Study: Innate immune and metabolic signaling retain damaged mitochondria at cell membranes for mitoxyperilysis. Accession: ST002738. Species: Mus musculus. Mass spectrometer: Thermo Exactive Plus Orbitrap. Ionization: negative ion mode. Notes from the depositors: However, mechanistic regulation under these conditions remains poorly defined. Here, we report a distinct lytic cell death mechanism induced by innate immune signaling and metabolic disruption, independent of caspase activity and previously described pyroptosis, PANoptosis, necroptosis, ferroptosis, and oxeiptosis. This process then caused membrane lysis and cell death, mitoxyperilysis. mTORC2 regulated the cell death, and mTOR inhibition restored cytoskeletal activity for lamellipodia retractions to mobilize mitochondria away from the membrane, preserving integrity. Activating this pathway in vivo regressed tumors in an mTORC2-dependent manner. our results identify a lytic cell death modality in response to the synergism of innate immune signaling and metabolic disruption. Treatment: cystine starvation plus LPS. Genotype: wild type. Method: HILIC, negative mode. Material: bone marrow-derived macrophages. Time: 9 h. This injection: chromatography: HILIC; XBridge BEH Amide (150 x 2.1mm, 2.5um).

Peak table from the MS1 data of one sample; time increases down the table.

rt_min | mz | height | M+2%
14.55 | 162.8638 | 1.0e5 | -
14.55 | 825.4592 | 8.3e4 | -
14.55 | 207.0773 | 7.2e4 | -
14.59 | 243.0618 | 3.9e5 | -
14.59 | 335.0500 | 3.0e5 | -
14.59 | 337.0470 | 2.9e5 | -
14.59 | 300.1924 | 1.9e5 | -
14.59 | 217.0297 | 1.8e5 | -
14.59 | 162.8941 | 1.7e5 | -
14.59 | 162.8174 | 1.7e5 | -
14.59 | 160.8954 | 1.5e5 | -
14.63 | 125.8728 | 3.2e5 | -
14.63 | 720.8986 | 2.4e5 | -
14.63 | 242.0778 | 1.2e5 | -
14.63 | 820.4575 | 1.0e5 | -
14.63 | 233.0597 | 6.2e4 | -
14.67 | 129.8688 | 9.0e4 | -
14.67 | 188.8837 | 8.7e4 | -
14.67 | 162.8807 | 4.4e4 | -
14.71 | 123.9492 | 9.6e4 | -
14.71 | 869.4317 | 7.6e4 | -
14.71 | 255.2325 | 6.5e4 | -
14.71 | 210.9313 | 6.4e4 | -
14.71 | 110.8682 | 5.4e4 | -
14.74 | 554.4949 | 1.0e6 | -
14.74 | 262.7582 | 9.2e5 | -
14.74 | 404.6320 | 9.2e5 | -
14.74 | 630.4254 | 7.1e5 | -
14.74 | 632.4227 | 6.6e5 | -
14.74 | 560.4866 | 6.3e5 | -
14.74 | 478.5642 | 6.3e5 | -
14.74 | 486.5530 | 6.1e5 | -
14.74 | 706.3561 | 5.7e5 | -
14.74 | 114.8941 | 5.7e5 | -
14.74 | 338.6882 | 5.4e5 | -
14.74 | 634.4201 | 4.7e5 | -
14.74 | 704.3590 | 4.7e5 | -
14.74 | 307.1118 | 4.6e5 | -
14.74 | 628.4281 | 4.0e5 | -
14.74 | 132.9463 | 4.0e5 | -
14.74 | 708.3533 | 3.9e5 | -
14.74 | 552.4961 | 3.2e5 | -
14.74 | 636.4171 | 2.6e5 | -
14.74 | 780.2896 | 2.4e5 | -
14.74 | 188.8261 | 1.8e5 | -
14.74 | 710.3504 | 1.8e5 | -
14.74 | 892.8857 | 9.6e4 | -
14.74 | 106.9227 | 8.9e4 | -
14.74 | 229.1340 | 3.7e4 | -
14.78 | 868.9319 | 1.6e5 | -
14.78 | 855.9201 | 1.1e5 | -
14.78 | 783.9038 | 1.1e5 | -
14.78 | 125.9462 | 1.1e5 | -
14.78 | 108.8717 | 6.2e4 | -
14.82 | 812.8725 | 3.3e5 | -
14.82 | 193.8132 | 2.0e5 | -
14.82 | 867.9281 | 7.3e4 | -
14.86 | 259.9569 | 5.2e5 | -
14.86 | 129.0556 | 3.1e5 | -
14.86 | 217.0296 | 2.0e5 | -
14.86 | 311.1065 | 1.9e5 | -
14.90 | 227.1398 | 7.2e5 | -
14.90 | 257.9599 | 5.7e5 | -
14.90 | 215.0326 | 5.6e5 | -
14.90 | 167.8351 | 3.7e5 | -
14.90 | 243.0617 | 3.0e5 | -
14.90 | 201.8018 | 2.7e5 | -
14.90 | 127.8700 | 2.6e5 | -
14.90 | 261.9525 | 1.6e5 | -
14.90 | 129.8705 | 1.2e5 | -
14.90 | 158.0823 | 9.7e4 | -
14.90 | 116.0352 | 8.8e4 | -
14.90 | 83.0248 | 4.8e4 | -
14.90 | 161.1109 | 3.9e4 | -
14.94 | 166.0176 | 7.5e5 | -
14.94 | 75.0084 | 3.6e5 | -
14.94 | 162.7846 | 2.1e5 | -
14.94 | 160.7884 | 2.1e5 | -
14.94 | 85.0292 | 1.8e5 | -
14.94 | 193.8154 | 1.6e5 | -
14.94 | 191.8164 | 1.5e5 | -
14.94 | 160.8967 | 1.3e5 | -
14.94 | 87.0085 | 1.3e5 | -
14.94 | 160.8207 | 1.3e5 | -
14.94 | 115.0400 | 1.2e5 | -
14.94 | 145.0505 | 1.2e5 | -
14.94 | 98.0246 | 1.1e5 | -
14.94 | 164.8739 | 9.2e4 | -
14.94 | 119.0349 | 8.7e4 | -
14.94 | 307.0971 | 8.2e4 | -
14.94 | 166.9834 | 7.9e4 | -
14.94 | 108.9194 | 7.5e4 | -
14.94 | 125.8694 | 4.3e4 | -
14.98 | 117.0193 | 4.8e5 | -
14.98 | 61.9878 | 4.7e5 | -
14.98 | 129.0193 | 2.3e5 | -
14.98 | 247.1118 | 2.1e5 | -
14.98 | 187.0973 | 1.3e5 | -
15.02 | 131.0348 | 1.1e5 | -
15.06 | 800.4164 | 8.6e5 | -
15.06 | 624.5421 | 7.2e5 | -
15.06 | 824.4027 | 5.4e5 | -
15.06 | 645.5330 | 4.5e5 | -
15.06 | 614.5566 | 4.5e5 | -
15.06 | 92.9375 | 4.4e5 | -
15.06 | 822.4061 | 4.0e5 | -
15.06 | 797.4206 | 3.8e5 | -
15.06 | 92.9179 | 3.5e5 | -
15.06 | 821.4069 | 2.5e5 | -
15.06 | 499.6365 | 2.0e5 | -
15.06 | 92.9039 | 1.8e5 | -
15.06 | 586.5743 | 1.8e5 | -
15.06 | 92.9385 | 1.8e5 | -
15.06 | 848.3911 | 1.6e5 | -
15.06 | 644.5346 | 1.5e5 | -
15.06 | 820.4094 | 1.5e5 | -
15.06 | 94.9111 | 4.1e4 | -
15.09 | 646.5314 | 1.0e6 | -
15.09 | 735.4671 | 8.2e5 | -
15.09 | 854.3820 | 6.6e5 | 63
15.09 | 825.4017 | 5.7e5 | -
15.09 | 823.4047 | 5.4e5 | -
15.09 | 851.3870 | 2.5e5 | -
15.09 | 626.5390 | 2.4e5 | -
15.09 | 881.3637 | 1.9e5 | -
15.09 | 541.6361 | 1.3e5 | -
15.09 | 92.9398 | 9.9e4 | -
15.09 | 653.5429 | 9.6e4 | -
15.09 | 860.3724 | 5.2e4 | -
15.09 | 92.9163 | 4.7e4 | -
15.09 | 92.9416 | 4.3e4 | -
15.09 | 92.9027 | 4.2e4 | -
15.13 | 709.4833 | 2.8e5 | -
15.13 | 672.5149 | 2.4e5 | -
15.13 | 788.4345 | 2.3e5 | -
15.13 | 874.4325 | 2.2e5 | -
15.13 | 575.6085 | 1.7e5 | -
15.13 | 863.4089 | 1.4e5 | -
15.13 | 829.3950 | 1.1e5 | -
15.13 | 92.9462 | 9.9e4 | -
15.17 | 739.4611 | 5.3e5 | -
15.17 | 779.4647 | 2.3e5 | -
15.17 | 751.4853 | 1.7e5 | -
15.17 | 884.3597 | 1.6e5 | -
15.21 | 737.4640 | 8.4e5 | -
15.21 | 653.5211 | 2.4e5 | -
15.25 | 651.5239 | 1.0e6 | -
15.25 | 689.5312 | 9.2e5 | -
15.25 | 658.5535 | 7.7e5 | -
15.25 | 747.4892 | 6.8e5 | -
15.25 | 630.5731 | 6.5e5 | -
15.25 | 837.4252 | 4.7e5 | -
15.25 | 834.4281 | 4.4e5 | -
15.25 | 806.4481 | 4.3e5 | -
15.25 | 808.4449 | 3.9e5 | -
15.25 | 572.6134 | 3.8e5 | -
15.25 | 515.6521 | 3.6e5 | -
15.25 | 664.5446 | 3.5e5 | -
15.25 | 514.6541 | 3.5e5 | -
15.25 | 628.5762 | 3.3e5 | -
15.25 | 92.9184 | 3.1e5 | -
15.25 | 392.7059 | 2.5e5 | -
15.25 | 866.4046 | 2.3e5 | -
15.25 | 92.9369 | 2.2e5 | -
15.25 | 334.7474 | 2.2e5 | -
15.28 | 156.8777 | 1.0e6 | -
15.28 | 125.8731 | 9.4e5 | -
15.28 | 602.5906 | 8.8e5 | -
15.28 | 601.5921 | 8.5e5 | -
15.28 | 690.5297 | 8.2e5 | -
15.28 | 704.5489 | 8.2e5 | -
15.28 | 760.5113 | 8.1e5 | 91
15.28 | 688.5329 | 7.9e5 | -
15.28 | 698.5577 | 7.6e5 | -
15.28 | 758.5147 | 7.5e5 | -
15.28 | 691.5281 | 7.2e5 | -
15.28 | 632.5697 | 7.1e5 | -
15.28 | 251.1035 | 6.8e5 | -
15.28 | 822.4639 | 6.0e5 | -
15.28 | 600.5939 | 6.0e5 | -
15.28 | 759.5130 | 5.9e5 | -
15.28 | 185.8867 | 5.8e5 | -
15.28 | 814.4755 | 5.6e5 | -
15.28 | 613.6156 | 5.2e5 | -
15.28 | 687.5341 | 4.7e5 | -
15.28 | 756.5172 | 4.3e5 | -
15.28 | 641.5973 | 4.0e5 | -
15.28 | 847.4507 | 3.7e5 | -
15.28 | 824.4607 | 3.3e5 | -
15.28 | 706.5465 | 3.3e5 | -
15.28 | 876.4287 | 3.3e5 | -
15.28 | 183.8895 | 3.2e5 | -
15.28 | 573.6118 | 3.0e5 | -
15.28 | 878.4268 | 3.0e5 | -
15.28 | 276.7886 | 2.3e5 | -
15.28 | 216.8332 | 2.2e5 | -
15.32 | 206.9354 | 1.1e6 | -
15.32 | 300.8767 | 9.6e5 | -
15.32 | 256.0592 | 7.8e5 | -
15.32 | 136.8628 | 7.1e5 | -
15.32 | 164.9411 | 6.8e5 | -
15.32 | 178.9251 | 5.5e5 | -
15.32 | 209.9312 | 4.7e5 | -
15.32 | 207.9339 | 4.0e5 | -
15.32 | 128.0352 | 3.7e5 | -
15.32 | 146.9830 | 2.8e5 | -
15.36 | 134.8660 | 9.2e5 | -
15.36 | 266.9626 | 8.6e5 | -
15.36 | 652.7762 | 7.1e5 | -
15.36 | 207.9994 | 4.0e5 | -
15.36 | 104.9538 | 3.4e5 | -
15.39 | 217.0296 | 6.7e5 | -
15.39 | 594.9755 | 6.6e5 | -
15.39 | 171.0274 | 6.2e5 | -
15.39 | 456.9371 | 3.5e5 | -
15.39 | 312.0495 | 3.2e5 | -
15.39 | 678.9775 | 3.1e5 | -
15.39 | 132.0124 | 2.4e5 | -
15.39 | 534.0139 | 2.1e5 | -
15.39 | 476.9890 | 2.1e5 | -
15.43 | 127.8972 | 8.9e5 | -
15.43 | 454.9397 | 8.3e5 | -
15.43 | 843.9796 | 7.8e5 | -
15.43 | 476.0552 | 5.8e5 | -
15.43 | 394.0527 | 5.7e5 | -
15.43 | 313.1378 | 5.6e5 | -
15.43 | 676.9806 | 5.1e5 | -
15.43 | 802.9779 | 3.7e5 | -
15.43 | 140.9987 | 3.6e5 | -
15.43 | 642.9918 | 3.2e5 | -
15.43 | 116.9344 | 2.2e5 | -
15.43 | 397.9848 | 2.1e5 | -
15.43 | 155.0325 | 2.1e5 | -
15.47 | 814.0003 | 8.8e5 | -
15.47 | 234.9756 | 8.1e5 | -
15.47 | 896.0046 | 6.3e5 | -
15.47 | 560.9876 | 6.2e5 | -
15.47 | 71.0134 | 4.1e5 | -
15.47 | 620.0245 | 3.5e5 | -
15.47 | 558.0594 | 3.3e5 | -
15.47 | 702.0284 | 3.2e5 | -
15.47 | 113.0244 | 3.2e5 | -
15.47 | 815.5010 | 2.8e5 | -
15.47 | 153.0169 | 2.5e5 | -
15.47 | 562.9883 | 2.4e5 | -
15.47 | 134.0471 | 2.0e5 | -
15.47 | 135.0299 | 2.0e5 | -
15.47 | 378.0214 | 1.6e5 | -
15.47 | 784.0323 | 9.6e4 | -
15.47 | 460.0238 | 9.3e4 | -
15.47 | 140.9706 | 8.1e4 | -
15.47 | 305.0783 | 6.6e4 | -
15.51 | 867.0261 | 8.8e5 | -
15.51 | 826.0229 | 8.6e5 | -
15.51 | 244.1300 | 6.7e5 | -
15.51 | 179.0560 | 6.2e5 | -
15.51 | 855.5058 | 5.0e5 | -
15.51 | 292.1301 | 4.9e5 | -
15.51 | 482.9796 | 4.4e5 | -
15.51 | 744.0185 | 3.9e5 | -
15.51 | 477.9869 | 3.4e5 | -
15.51 | 114.9362 | 3.3e5 | -
15.51 | 326.1331 | 3.3e5 | -
15.51 | 398.9815 | 2.9e5 | -
15.51 | 249.9777 | 2.8e5 | -
15.51 | 731.9971 | 2.7e5 | -
15.51 | 644.9927 | 2.7e5 | -
15.51 | 374.0055 | 2.6e5 | -
15.51 | 417.0363 | 2.6e5 | -
15.51 | 140.9924 | 2.4e5 | -
15.51 | 143.9913 | 2.3e5 | -
15.51 | 141.0408 | 1.8e5 | -
15.51 | 296.0184 | 1.1e5 | -
15.51 | 72.3213 | 1.0e5 | -
15.51 | 283.2640 | 1.0e5 | -
15.51 | 115.0764 | 9.7e4 | -
15.54 | 124.0015 | 5.0e5 | -
15.54 | 140.9994 | 4.2e5 | -
15.54 | 364.9857 | 3.7e5 | -
15.54 | 838.5492 | 3.1e5 | -
15.54 | 565.0477 | 2.5e5 | -
15.54 | 483.0445 | 1.9e5 | -
15.54 | 319.0384 | 1.8e5 | -
15.54 | 65.0839 | 1.4e5 | -
15.54 | 691.1892 | 9.6e4 | -
15.54 | 121.7287 | 6.8e4 | -
15.54 | 93.4755 | 5.9e4 | -
15.58 | 838.0473 | 6.4e5 | -
15.58 | 127.9965 | 4.5e5 | -
15.58 | 141.0609 | 3.1e5 | -
15.58 | 785.5234 | 2.3e5 | -
15.58 | 129.0921 | 1.1e5 | -
15.58 | 304.9658 | 1.0e5 | -
15.58 | 112.0516 | 9.2e4 | -
15.62 | 381.1254 | 9.7e5 | -
15.62 | 351.1148 | 5.1e5 | -
15.62 | 82.0031 | 4.2e5 | -
15.62 | 166.0291 | 3.8e5 | -
15.62 | 140.9732 | 2.5e5 | -
15.62 | 99.0062 | 1.9e5 | -
15.62 | 184.0591 | 1.8e5 | -
15.66 | 221.0930 | 7.0e5 | -
15.66 | 785.0218 | 5.9e5 | -
15.66 | 584.0455 | 5.6e5 | -
15.66 | 303.0963 | 5.5e5 | -
15.66 | 545.1303 | 5.5e5 | -
15.66 | 748.0528 | 5.3e5 | -
15.66 | 666.0493 | 4.6e5 | -
15.66 | 538.0416 | 3.2e5 | -
15.66 | 278.1144 | 2.8e5 | -
15.66 | 290.0328 | 2.7e5 | -
15.66 | 858.0770 | 2.3e5 | -
15.66 | 156.9122 | 9.9e4 | -
15.69 | 694.0688 | 9.9e5 | -
15.69 | 255.1323 | 9.4e5 | -
15.69 | 426.0754 | 9.0e5 | -
15.69 | 79.9568 | 8.4e5 | -
15.69 | 420.0391 | 7.8e5 | -
15.69 | 202.0484 | 7.7e5 | -
15.69 | 502.0418 | 7.6e5 | -
15.69 | 776.0729 | 7.2e5 | -
15.69 | 176.0272 | 6.5e5 | -
15.69 | 508.0781 | 6.2e5 | -
15.69 | 338.0362 | 5.7e5 | -
15.69 | 538.0190 | 5.0e5 | -
15.69 | 292.0332 | 4.0e5 | -
15.69 | 590.0819 | 4.0e5 | -
15.69 | 672.0859 | 3.4e5 | -
15.69 | 292.0104 | 3.3e5 | -
15.69 | 365.1304 | 3.2e5 | -
15.69 | 422.0356 | 3.1e5 | -
15.69 | 456.0392 | 2.4e5 | -
15.69 | 413.0861 | 2.2e5 | -
15.73 | 673.0839 | 9.6e5 | -
15.73 | 755.0903 | 9.4e5 | -
15.73 | 231.1347 | 8.5e5 | -
15.73 | 327.0630 | 6.0e5 | -
15.73 | 837.0943 | 5.6e5 | -
15.73 | 313.1379 | 4.5e5 | -
15.73 | 163.0400 | 2.4e5 | -
15.73 | 504.0392 | 9.3e4 | -
15.73 | 140.0085 | 8.8e4 | -
15.73 | 64.2118 | 7.0e4 | -
15.77 | 429.9719 | 9.4e5 | -
15.77 | 837.9951 | 8.5e5 | -
15.77 | 344.0725 | 8.2e5 | -
15.77 | 511.9738 | 6.8e5 | -
15.77 | 345.0709 | 6.3e5 | -
15.77 | 593.9778 | 6.1e5 | -
15.77 | 191.9947 | 6.0e5 | -
15.77 | 207.0096 | 5.9e5 | -
15.77 | 602.0098 | 5.3e5 | -
15.77 | 438.0034 | 5.2e5 | -
15.77 | 766.0197 | 4.7e5 | -
15.77 | 757.9871 | 4.1e5 | -
15.77 | 347.9688 | 3.9e5 | -
15.77 | 263.9684 | 3.6e5 | -
15.77 | 238.0249 | 2.6e5 | -
15.77 | 754.0913 | 2.3e5 | -
15.81 | 61.0175 | 6.4e5 | -
15.81 | 163.0611 | 6.1e5 | -
15.81 | 520.0063 | 6.0e5 | -
15.81 | 172.0362 | 5.2e5 | -
15.81 | 356.0007 | 4.4e5 | -
15.81 | 231.9783 | 2.8e5 | -
15.81 | 101.0243 | 2.8e5 | -
15.84 | 263.0732 | 4.4e5 | -
15.84 | 303.0960 | 2.7e5 | -
15.84 | 140.9725 | 2.6e5 | -
15.88 | 245.0427 | 9.7e5 | -
15.88 | 867.0255 | 7.6e5 | -
15.88 | 472.0361 | 6.7e5 | -
15.88 | 611.9929 | 4.9e5 | -
15.88 | 141.0343 | 4.2e5 | -
15.88 | 433.1180 | 2.0e5 | -
15.88 | 115.0400 | 7.4e4 | -
15.92 | 360.0650 | 1.0e6 | -
15.92 | 442.0679 | 1.0e6 | -
15.92 | 524.0705 | 8.8e5 | -
15.92 | 688.0798 | 8.1e5 | -
15.92 | 606.0740 | 8.0e5 | -
15.92 | 770.0834 | 5.8e5 | -
15.92 | 278.0620 | 5.5e5 | -
15.92 | 179.0560 | 3.8e5 | -
15.92 | 852.0879 | 3.0e5 | -
15.92 | 401.0412 | 2.6e5 | -
15.92 | 212.0902 | 2.4e5 | -
15.92 | 363.1171 | 2.0e5 | -
15.92 | 85.5945 | 1.1e5 | -
15.92 | 179.0380 | 8.4e4 | -
15.96 | 756.0436 | 4.4e5 | -
15.96 | 856.0067 | 4.3e5 | -
15.96 | 97.0267 | 3.4e5 | -
15.96 | 119.0349 | 2.2e5 | -
15.96 | 85.0292 | 8.9e4 | -
16.00 | 167.0211 | 4.9e5 | -
16.00 | 279.1196 | 3.2e5 | -
16.00 | 351.1149 | 2.8e5 | -
16.00 | 281.1139 | 2.2e5 | -
16.00 | 831.0367 | 2.0e5 | -
